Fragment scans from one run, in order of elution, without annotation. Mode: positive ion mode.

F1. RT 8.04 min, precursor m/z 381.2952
[104.0474, 293], [130.0850, 245], [155.0193, 203], [188.8006, 314], [224.0790, 133], [227.0652, 280], [245.8467, 35], [264.2052, 300], [293.3111, 489], [311.9852, 91], [312.1364, 161], [315.2301, 671], [316.2328, 328], [333.2345, 217], [335.3159, 230], [342.3425, 126], [346.4238, 35], [363.3206, 210], [366.8039, 293], [379.1108, 265], [379.2193, 272], [379.3278, 286], [381.2949, 999]

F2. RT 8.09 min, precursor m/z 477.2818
[101.9969, 158], [120.9880, 195], [187.8362, 258], [241.2495, 273], [265.9643, 168], [293.8392, 184], [339.1677, 163], [341.1462, 210], [373.2889, 110], [377.2563, 174], [379.2769, 179], [397.3257, 999], [398.3349, 347], [399.3222, 195], [410.3585, 152], [430.3601, 74], [443.2966, 231], [444.3029, 163], [454.9121, 279], [462.4182, 158], [471.2984, 100], [474.3181, 210], [475.1983, 205], [475.2515, 137], [475.3300, 163], [475.3446, 163], [475.3587, 221], [477.2863, 479]

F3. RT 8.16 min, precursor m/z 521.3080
[123.0414, 116], [145.1024, 110], [208.2048, 159], [223.0908, 116], [249.1749, 98], [273.1138, 86], [283.1674, 159], [317.0004, 107], [335.1262, 101], [362.1793, 104], [394.1808, 101], [395.3315, 101], [441.2835, 119], [441.3518, 999], [441.4424, 116], [441.9946, 76], [442.3577, 321], [443.3513, 211], [451.1930, 92], [455.9318, 110], [481.7823, 113], [501.4007, 76], [507.4210, 119], [518.3342, 217], [518.3791, 147], [519.2802, 266], [519.3641, 79], [521.3145, 223]

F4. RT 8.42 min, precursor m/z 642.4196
[144.0020, 78], [221.1366, 80], [299.1554, 76], [319.1984, 88], [328.6729, 72], [329.2396, 82], [339.3374, 88], [339.9169, 80], [471.3387, 76], [542.6519, 70], [553.4194, 62], [573.4352, 58], [579.2788, 99], [618.6502, 68], [618.6948, 90], [619.6902, 138], [626.6559, 66], [638.3837, 70], [638.9068, 86], [639.9536, 84], [640.1349, 88], [640.4183, 58], [640.9062, 82], [642.4228, 999]

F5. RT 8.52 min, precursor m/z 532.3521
[176.9751, 58], [188.1090, 60], [226.9509, 55], [235.1979, 44], [254.1379, 41], [254.1633, 93], [320.6925, 66], [381.2872, 67], [395.1886, 50], [454.2161, 52], [495.9601, 39], [504.3369, 54], [521.3594, 55], [521.8691, 76], [522.6696, 55], [526.2886, 45], [529.3027, 58], [529.3568, 73], [529.3994, 50], [529.4347, 66], [529.5079, 50], [529.8840, 76], [530.3611, 52], [530.4042, 52], [532.3534, 999]

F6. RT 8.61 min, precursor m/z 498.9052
[158.9660, 540], [164.0049, 352], [226.9536, 999], [227.9539, 113], [294.9411, 107], [331.2195, 195], [346.2386, 245], [359.9786, 346], [360.3204, 565], [360.9005, 189], [361.3287, 245], [362.9174, 402], [363.9203, 189], [364.0190, 82], [388.9393, 182], [396.1871, 232], [414.3198, 207], [429.2962, 189], [430.3067, 308], [430.9184, 226], [439.3148, 421], [466.3217, 283], [483.4531, 31], [491.6975, 119], [496.3690, 176], [497.0077, 145], [497.3519, 289], [497.3983, 163]

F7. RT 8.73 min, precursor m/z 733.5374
[128.9547, 60], [176.1371, 52], [211.0636, 45], [226.9518, 76], [232.8934, 65], [278.9569, 66], [289.2385, 45], [309.1268, 55], [309.2038, 66], [314.1087, 47], [370.2503, 47], [395.9257, 45], [430.9204, 98], [442.8826, 56], [578.7656, 56], [594.6063, 62], [619.6696, 62], [634.0605, 70], [639.3488, 59], [685.8913, 71], [696.4346, 60], [700.9694, 49], [702.8466, 48], [706.7513, 51], [725.1074, 52], [729.5248, 54], [730.4874, 62], [733.5399, 999]

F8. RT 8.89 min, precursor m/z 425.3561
[215.1048, 59], [231.8891, 19], [234.1312, 52], [246.2338, 55], [275.8194, 7], [303.2620, 40], [309.7780, 70], [319.1304, 31], [320.0982, 42], [323.2323, 63], [333.3799, 19], [347.2467, 30], [355.3151, 15], [357.1257, 40], [372.6976, 57], [399.2195, 23], [412.8869, 52], [415.6618, 26], [422.0405, 19], [422.3431, 132], [423.1984, 44], [423.3171, 60], [425.3596, 999]

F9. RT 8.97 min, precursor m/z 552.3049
[136.8911, 62], [142.9388, 769], [149.1292, 71], [189.1756, 90], [193.1934, 93], [207.1038, 69], [239.8763, 71], [262.2646, 71], [284.9054, 59], [306.1388, 62], [311.3073, 79], [360.3263, 90], [417.0957, 71], [498.1801, 72], [502.3378, 80], [506.2083, 77], [509.2084, 69], [511.2826, 999], [511.3780, 71], [512.2858, 450], [513.2751, 67], [515.2825, 59], [517.2898, 69], [519.5270, 67], [529.2892, 157], [531.5172, 59], [550.6226, 139], [552.3082, 80]

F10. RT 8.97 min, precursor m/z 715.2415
[86.9248, 201], [135.1201, 215], [142.9470, 244], [144.1572, 182], [164.9187, 999], [180.2258, 191], [201.1297, 220], [212.9415, 215], [232.9069, 617], [261.1378, 210], [273.1833, 186], [300.7926, 182], [300.8923, 837], [304.0287, 201], [487.2900, 196], [582.4010, 378], [582.8999, 191], [602.6608, 191], [632.2880, 196], [646.6467, 239], [647.2546, 540], [649.3066, 301], [649.8950, 186], [684.4590, 244], [708.4617, 239], [713.4821, 249], [713.6149, 229], [715.2402, 621]

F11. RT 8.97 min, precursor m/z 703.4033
[158.9657, 94], [164.9187, 67], [226.9542, 200], [239.0878, 72], [361.3925, 72], [362.6573, 76], [362.9308, 184], [430.9187, 362], [431.9232, 92], [498.9033, 69], [539.3925, 76], [563.0825, 70], [564.5333, 92], [566.8926, 92], [583.4519, 193], [584.4680, 114], [585.4309, 70], [599.4585, 135], [624.5944, 70], [634.9332, 90], [639.4200, 74], [661.4022, 79], [667.3221, 69], [699.9690, 117], [700.4783, 88], [701.4283, 72], [701.5040, 74], [703.3994, 999]

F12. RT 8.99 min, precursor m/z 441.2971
[167.1116, 27], [214.2480, 179], [228.2701, 184], [239.9292, 103], [242.2841, 139], [271.3218, 152], [311.1254, 121], [311.9545, 202], [327.1884, 152], [329.2654, 197], [375.7093, 175], [425.3190, 197], [425.3477, 40], [435.3267, 67], [436.8312, 90], [437.4429, 76], [438.0800, 134], [438.1634, 152], [438.5021, 999], [438.9845, 116], [439.2014, 179], [439.2305, 103], [439.3415, 103], [439.5078, 614], [439.7104, 45]

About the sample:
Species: Homo sapiens
MS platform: maXis
Preparation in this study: Skin swabs extracted in 50% ethanol, analysed by LC-MS/MS on a Bruker maXis qTOF.
Material: facial skin swab
Time: day 2
Project: 3D molecular analysis of skin surface Time Course -man-Face. MS/MS Data
